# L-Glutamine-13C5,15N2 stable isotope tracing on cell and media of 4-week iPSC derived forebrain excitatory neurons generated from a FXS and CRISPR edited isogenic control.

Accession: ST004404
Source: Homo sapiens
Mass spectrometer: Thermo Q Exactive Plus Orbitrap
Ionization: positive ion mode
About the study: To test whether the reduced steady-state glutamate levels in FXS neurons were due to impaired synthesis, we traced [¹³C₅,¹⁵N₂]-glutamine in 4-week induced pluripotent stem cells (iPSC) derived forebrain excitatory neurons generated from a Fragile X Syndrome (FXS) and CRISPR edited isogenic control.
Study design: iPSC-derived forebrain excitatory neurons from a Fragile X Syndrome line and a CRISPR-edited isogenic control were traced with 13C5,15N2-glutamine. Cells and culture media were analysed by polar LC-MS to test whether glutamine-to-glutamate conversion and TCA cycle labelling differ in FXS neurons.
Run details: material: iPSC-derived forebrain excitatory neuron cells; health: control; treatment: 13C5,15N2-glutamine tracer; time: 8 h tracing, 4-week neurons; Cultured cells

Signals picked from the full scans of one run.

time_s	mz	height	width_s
318	459.190	8.3e5	7
318	302.114	4.3e5	11
318	501.181	4.2e5	6
318	409.211	2.9e5	6
318	99.056	2.7e5	31
318	585.259	1.4e5	11
320	115.123	8.0e5	149
320	515.161	6.9e5	11
320	739.282	5.4e5	7
320	168.077	3.4e5	10
320	132.152	2.9e5	7
322	110.072	6.7e5	25
322	136.087	2.3e5	27
324	738.288	8.4e5	11
327	76.076	5.0e5	7
331	256.132	6.7e5	22
334	79.589	6.4e5	11
334	134.106	6.1e5	13
334	97.042	4.9e5	6
334	81.976	4.6e5	15
335	81.976	7.6e5	14
336	74.060	5.7e5	18
336	92.111	4.7e5	15
338	237.091	6.3e5	11
339	139.119	7.5e5	14
339	195.080	6.3e5	10
341	80.050	5.8e5	11
342	605.248	5.1e5	11
342	132.121	3.8e5	6
343	83.061	7.2e5	89
343	349.139	5.5e5	14
343	200.128	3.9e5	16
343	157.134	3.7e5	18
345	144.081	5.6e5	16
345	138.049	5.5e5	11
345	151.058	4.7e5	8
345	158.096	3.9e5	244
345	281.136	3.7e5	10
345	158.118	3.6e5	10
345	134.031	2.6e5	8
346	139.123	7.0e5	14
346	87.027	6.7e5	11
346	151.055	6.1e5	11
346	154.072	3.7e5	13
346	147.063	2.7e5	6
346	109.064	2.3e5	7
346	70.034	1.8e5	10
348	159.092	9.3e5	13
348	975.383	8.6e5	16
348	342.169	3.5e5	17
348	105.057	3.0e5	8
349	114.092	8.8e5	10
349	118.065	7.2e5	16
349	132.081	4.5e5	11
349	190.107	3.9e5	17
349	186.113	2.9e5	39
349	206.139	2.1e5	14
349	112.095	1.1e5	43
351	172.097	2.9e5	36
351	753.252	2.4e5	11
351	226.107	2.4e5	17
351	97.040	1.9e5	20
351	101.071	1.7e5	55
351	185.092	1.1e5	43
352	127.087	9.3e5	77
352	128.071	4.2e5	127
352	109.076	3.2e5	39
352	99.092	1.8e5	36
352	142.086	1.7e5	46
352	136.087	1.7e5	36
352	295.158	1.6e5	17
352	198.124	1.5e5	69
352	241.154	1.5e5	29
352	208.118	1.4e5	23
352	124.059	1.4e5	113
352	137.071	1.1e5	39
352	182.118	9.7e4	24
352	183.092	9.5e4	16
353	515.161	8.5e5	24
353	327.206	7.6e5	21
353	124.087	5.6e5	70
353	759.267	5.1e5	11
353	98.097	3.3e5	115
353	152.071	3.0e5	72
353	710.275	2.5e5	16
353	194.118	2.4e5	75
353	720.295	2.4e5	14
353	85.077	1.9e5	56
353	182.165	1.8e5	91
353	196.097	1.7e5	13
353	376.061	1.3e5	17
353	109.102	1.3e5	68
353	149.060	1.2e5	43
353	200.165	1.1e5	39
353	279.093	9.3e4	11
355	98.072	5.3e5	53
355	112.087	5.3e5	70
355	302.114	4.7e5	27
355	167.082	2.9e5	37
355	354.169	2.9e5	17
355	155.118	2.5e5	49
355	117.103	2.4e5	49
355	172.133	2.3e5	34
355	121.040	1.6e5	9
355	781.248	1.4e5	10
355	517.157	1.4e5	10
355	220.133	1.2e5	57
355	137.107	1.1e5	40
355	340.259	8.2e4	45
355	310.128	5.7e4	16
356	540.220	6.3e5	13
356	521.170	3.7e5	14
356	75.100	3.2e5	119
356	126.066	2.1e5	76
356	89.080	2.1e5	36
356	160.097	1.9e5	20
356	79.022	1.4e5	122
356	252.144	1.3e5	112
356	213.123	1.3e5	52
356	180.102	1.1e5	23
356	170.095	1.0e5	10
356	156.102	9.9e4	30
356	391.284	9.5e4	10
356	82.066	9.3e4	63
356	163.112	8.3e4	27
356	181.097	8.3e4	26
356	150.103	6.2e4	12
356	154.123	6.2e4	20
358	276.196	8.6e5	111
358	112.051	4.0e5	14
358	482.196	2.8e5	16
358	416.373	2.1e5	32
358	139.058	1.5e5	11
358	163.133	1.2e5	19
358	511.150	9.7e4	12
358	389.132	9.2e4	13
358	124.040	7.1e4	25
359	184.072	5.6e5	14
359	169.097	3.7e5	66
359	168.066	2.7e5	34
359	140.082	2.4e5	60
359	134.118	2.1e5	24
359	244.093	1.1e5	7
359	175.098	1.0e5	37
359	261.076	9.6e4	19
359	708.511	8.2e4	20
359	128.090	7.8e4	14
359	212.165	7.2e4	25
359	134.060	7.1e4	25
359	280.169	6.0e4	7
359	264.087	5.4e4	6
361	70.066	5.7e5	26
361	279.059	3.9e5	19
361	145.097	3.6e5	99
361	472.176	3.3e5	20
361	298.154	2.8e5	33
361	543.151	1.0e5	25
361	164.082	9.6e4	23
361	266.074	8.1e4	10
361	122.097	6.6e4	20
361	197.129	6.0e4	19
361	191.093	4.8e4	17
362	273.051	2.1e5	14
362	318.095	1.0e5	13
362	214.083	8.5e4	10
362	338.211	6.3e4	13
362	157.061	6.0e4	19
363	218.113	2.8e5	10
363	237.087	2.7e5	14
363	226.071	1.2e5	17
363	124.042	7.6e4	20
363	228.123	4.3e4	7
365	283.070	8.7e5	29
365	240.096	4.7e5	10
365	299.044	2.0e5	29
365	428.275	1.7e5	30
365	116.107	1.6e5	122
365	330.118	1.6e5	16
365	76.076	1.0e5	55
365	202.108	7.0e4	36
365	153.076	5.4e4	19
365	188.038	4.5e4	9
366	159.076	8.0e4	29
368	194.081	8.3e4	13
368	494.158	7.9e4	22
368	120.056	7.4e4	27
368	124.112	6.6e4	17
368	170.096	6.4e4	22
369	193.118	4.4e5	13
369	323.062	1.4e5	17
369	251.054	8.4e4	12
369	234.185	5.8e4	14
369	122.007	4.5e4	10
371	128.954	4.9e5	14
371	152.057	4.0e5	12
371	153.054	1.0e5	7
371	194.048	9.3e4	13
371	179.118	8.8e4	65
371	118.123	6.5e4	17
371	194.067	6.2e4	10
371	129.055	6.1e4	19
371	165.068	5.2e4	12
371	150.066	4.4e4	12
372	144.928	1.3e5	13
372	216.049	1.1e5	10
372	227.086	5.5e4	6
374	125.071	4.8e5	60
374	282.120	1.9e5	16
374	284.197	1.4e5	35
374	114.128	8.6e4	26
374	310.150	3.8e4	9
375	256.119	3.9e5	14
375	267.173	3.8e5	32
375	220.098	3.1e5	13
375	279.159	2.3e5	126
375	174.039	2.0e5	10
375	185.165	1.6e5	30
375	278.101	1.6e5	13
375	220.085	1.3e5	10
375	202.043	1.3e5	17
375	221.074	1.3e5	14
375	148.087	8.9e4	37
375	193.144	8.9e4	36
375	252.049	7.2e4	17
375	150.078	6.7e4	12
375	329.064	6.0e4	13
375	183.161	4.6e4	10
375	192.102	4.0e4	6
376	289.102	2.6e5	14
376	202.074	2.2e5	12
376	125.082	2.0e5	116
376	163.098	1.2e5	50
376	103.087	1.2e5	59
376	192.087	1.0e5	14
376	238.108	9.5e4	17
376	101.060	9.4e4	9
376	101.116	9.3e4	27
376	115.070	6.1e4	25
378	129.102	7.3e5	59
378	240.104	7.1e5	6
378	144.982	5.7e5	78
378	81.045	5.4e5	22
378	122.072	3.5e5	47
378	146.980	2.7e5	23
378	190.144	2.1e5	17
378	167.090	1.8e5	16
378	266.123	1.5e5	14
378	188.092	1.0e5	32
378	193.108	7.8e4	37
378	84.056	6.7e4	32
378	147.055	6.2e4	12
379	232.118	8.3e5	24
379	222.109	2.2e5	16
379	193.134	1.2e5	46
379	418.177	1.2e5	13
379	308.134	8.7e4	13
379	161.092	8.1e4	40
379	178.108	7.6e4	22
381	288.105	5.2e5	12
381	118.094	5.2e5	7
381	221.092	3.4e5	20
381	118.127	2.8e5	13
381	301.111	2.6e5	16
381	189.123	2.3e5	13
381	376.061	1.9e5	11
381	166.098	1.4e5	55
381	203.139	1.4e5	11
381	176.092	1.4e5	29
381	284.114	1.3e5	17
381	299.163	7.5e4	10
381	398.042	6.9e4	9
382	115.087	6.6e5	62
382	84.081	3.8e5	23
382	107.061	3.5e5	67
382	280.169	1.5e5	16
382	291.085	1.2e5	9
382	170.118	1.2e5	40
382	375.216	9.6e4	9
382	146.154	9.1e4	11
382	278.115	7.7e4	9
382	228.123	7.5e4	11
382	193.095	7.3e4	23
384	276.144	9.1e5	6
384	96.081	8.1e5	72
384	237.091	7.6e5	13
384	76.095	6.6e5	11
384	327.206	4.4e5	6
384	194.085	3.1e5	42
384	220.118	2.6e5	7
384	328.139	2.6e5	7
384	125.108	2.4e5	136
384	89.108	2.3e5	37
384	168.069	2.1e5	7
384	105.045	2.0e5	43
384	146.165	1.8e5	79
384	131.082	1.1e5	14
384	175.087	1.0e5	22
384	228.196	8.6e4	43
384	500.297	7.9e4	11
384	261.076	7.3e4	9
384	105.103	5.8e4	20
385	72.084	7.8e5	10
385	73.078	7.0e5	13
385	80.050	6.2e5	14
385	339.195	4.7e5	14
385	298.161	4.6e5	14
385	148.097	3.8e5	33
385	320.143	3.1e5	14
385	314.139	2.8e5	14
385	228.232	1.8e5	55
385	72.101	1.8e5	11
385	238.086	1.4e5	16
385	336.120	1.3e5	13
385	140.126	1.3e5	42
385	306.096	1.2e5	11
385	396.195	1.1e5	13
385	270.148	1.1e5	10
385	188.128	1.0e5	22
385	488.394	9.0e4	14
385	87.094	8.8e4	16
385	183.113	8.1e4	24
385	108.069	6.9e4	27
387	118.080	4.7e5	11
387	72.085	3.0e5	13
387	300.105	2.9e5	14
387	121.087	2.5e5	9
387	79.042	2.3e5	27
387	374.213	2.1e5	13
387	101.108	2.0e5	85
387	196.064	1.7e5	13
387	140.038	1.6e5	16
387	131.061	1.3e5	22
387	286.090	1.0e5	13
387	172.170	9.9e4	22
387	199.108	9.2e4	66
387	161.096	9.0e4	62
387	400.244	8.3e4	37
388	100.112	9.3e5	20
388	245.057	1.8e5	13
388	153.102	1.8e5	49
388	261.030	1.3e5	23
388	154.098	1.2e5	34
388	212.085	1.1e5	35
388	168.138	1.0e5	83
388	313.176	9.6e4	30
388	204.087	9.2e4	17
388	619.092	8.2e4	10
388	245.101	6.8e4	26
389	119.084	8.9e5	6
389	92.037	4.7e5	133
389	213.160	1.2e5	50
389	95.024	8.5e4	16
389	164.082	6.4e4	7
389	173.092	6.3e4	7
391	194.102	6.7e5	13
391	515.238	1.4e5	9
391	154.134	1.1e5	50
391	133.080	8.2e4	7
392	597.112	3.5e5	14
392	116.057	2.2e5	20
392	113.035	2.0e5	14
392	124.041	9.2e4	19
392	195.088	5.7e4	9
394	139.123	7.9e5	116
394	122.085	7.8e5	6
394	116.063	6.1e5	13
394	104.107	6.1e5	10
394	109.076	5.2e5	19
394	531.270	4.9e5	16
394	116.078	4.0e5	10
394	160.035	3.1e5	9
394	202.180	2.9e5	20
394	141.102	2.7e5	20
394	98.060	2.6e5	24
394	371.148	1.7e5	10
394	99.092	1.7e5	60
394	139.087	1.6e5	42
394	123.092	1.6e5	16
394	135.092	1.5e5	17
394	428.275	1.5e5	19
394	149.071	1.4e5	123
394	186.124	1.3e5	29
394	143.154	1.1e5	20
395	354.169	5.8e5	17
395	514.279	4.2e5	13
395	71.063	1.8e5	10
395	315.152	1.7e5	10
395	216.232	1.5e5	60
395	278.248	1.2e5	46
395	73.292	1.0e5	11
395	250.093	1.0e5	33
395	368.425	8.7e4	46
395	108.069	8.4e4	11
395	95.086	8.1e4	17
395	372.089	6.3e4	10
397	74.079	9.1e5	11
397	337.179	8.4e5	13
397	388.098	6.3e5	17
397	120.078	3.5e5	13
397	397.144	2.3e5	13
